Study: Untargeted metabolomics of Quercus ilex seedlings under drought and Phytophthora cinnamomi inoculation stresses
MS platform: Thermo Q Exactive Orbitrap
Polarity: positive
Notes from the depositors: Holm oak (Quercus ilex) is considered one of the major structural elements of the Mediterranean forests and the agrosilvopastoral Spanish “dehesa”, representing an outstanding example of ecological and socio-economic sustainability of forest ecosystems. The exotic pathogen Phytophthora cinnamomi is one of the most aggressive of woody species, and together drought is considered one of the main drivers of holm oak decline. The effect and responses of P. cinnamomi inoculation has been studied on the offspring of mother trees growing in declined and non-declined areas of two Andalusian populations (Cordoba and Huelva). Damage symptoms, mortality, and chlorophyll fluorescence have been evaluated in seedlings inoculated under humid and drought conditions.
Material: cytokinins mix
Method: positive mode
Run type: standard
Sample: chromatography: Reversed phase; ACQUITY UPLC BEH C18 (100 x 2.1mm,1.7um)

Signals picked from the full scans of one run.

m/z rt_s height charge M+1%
150.1275 774 3.0e5 - -
127.0726 775 6.4e5 - -
160.0453 775 6.3e5 - -
259.0937 775 5.8e5 - -
84.0806 775 5.0e5 - -
504.8157 775 4.4e5 - -
128.1432 775 3.9e5 - -
159.0626 775 3.7e5 - -
572.8540 775 4.1e5 - -
201.1175 776 1.0e6 - -
133.0386 776 8.3e5 - -
152.0457 776 5.2e5 - -
147.0501 777 8.4e5 - -
225.1458 777 6.7e5 - -
241.1770 777 4.7e5 - -
138.0912 777 4.7e5 - -
104.1068 777 4.5e5 - -
249.1845 777 3.6e5 - -
169.0832 778 1.1e6 - -
346.8591 778 6.8e5 - -
201.1221 778 5.9e5 - -
233.0867 778 5.4e5 - -
195.0987 778 5.3e5 - -
284.9867 778 4.3e5 - -
222.9291 778 4.0e5 - -
223.1304 778 3.8e5 - -
368.8410 778 3.2e5 - -
121.0526 779 8.8e5 - -
130.9650 779 6.7e5 - -
267.1200 779 5.0e5 - -
120.1017 779 3.9e5 - -
167.0312 779 3.0e5 - -
335.2554 779 3.4e5 - -
486.8667 780 1.1e6 - -
216.9792 780 1.0e6 - -
233.0477 780 9.1e5 - -
133.0302 780 8.6e5 - -
261.1306 780 8.1e5 - -
141.0022 780 4.2e5 - -
180.9036 780 4.2e5 - -
128.0554 780 4.1e5 - -
114.0398 780 3.8e5 - -
356.8579 781 1.1e6 - -
247.1023 781 8.2e5 - -
424.8453 781 7.6e5 - -
185.0782 781 6.3e5 - -
73.0133 781 4.5e5 - -
492.8328 782 7.4e5 - -
256.8894 782 7.0e5 - -
486.8160 782 5.0e5 - -
139.0635 782 4.6e5 - -
231.0112 782 3.4e5 - -
591.4955 782 8.4e5 - -
412.8624 782 7.8e5 - -
320.8968 782 7.0e5 - -
201.0217 782 6.5e5 - -
334.8759 782 6.5e5 - -
372.2165 782 4.1e5 - -
269.1357 782 4.1e5 - -
202.9459 782 3.8e5 - -
130.9647 783 1.3e6 - -
201.0062 783 9.2e5 - -
376.9012 783 8.7e5 - -
170.0961 783 8.6e5 - -
548.8374 783 7.2e5 - -
479.2611 783 6.6e5 - -
129.0030 783 5.5e5 - -
217.0467 783 5.2e5 - -
194.9797 783 4.9e5 - -
382.8673 783 4.4e5 - -
273.1670 783 4.1e5 - -
174.0284 784 9.9e5 - -
480.8498 784 8.7e5 - -
230.9659 784 7.4e5 - -
264.9542 784 6.3e5 - -
86.9550 784 6.2e5 - -
232.9279 784 5.9e5 - -
262.9923 784 5.8e5 - -
219.0537 784 5.6e5 - -
330.9410 785 1.3e6 - -
71.9880 785 8.6e5 - -
103.9779 785 7.5e5 - -
344.8755 785 5.7e5 - -
80.0493 785 5.2e5 - -
86.9638 785 5.1e5 - -
399.2414 785 5.1e5 - -
235.0486 785 4.7e5 - -
112.0069 785 1.3e6 - -
124.9757 785 1.3e6 - -
172.0324 785 1.2e6 - -
85.9628 785 1.1e6 - -
185.0311 785 1.1e6 - -
249.0644 785 1.0e6 - -
266.8886 785 8.8e5 - -
617.5110 785 8.6e5 - -
136.0355 785 8.3e5 - -
379.2298 785 7.2e5 - -
221.0693 785 6.9e5 - -
200.9609 785 6.7e5 - -
319.1128 785 5.8e5 - -
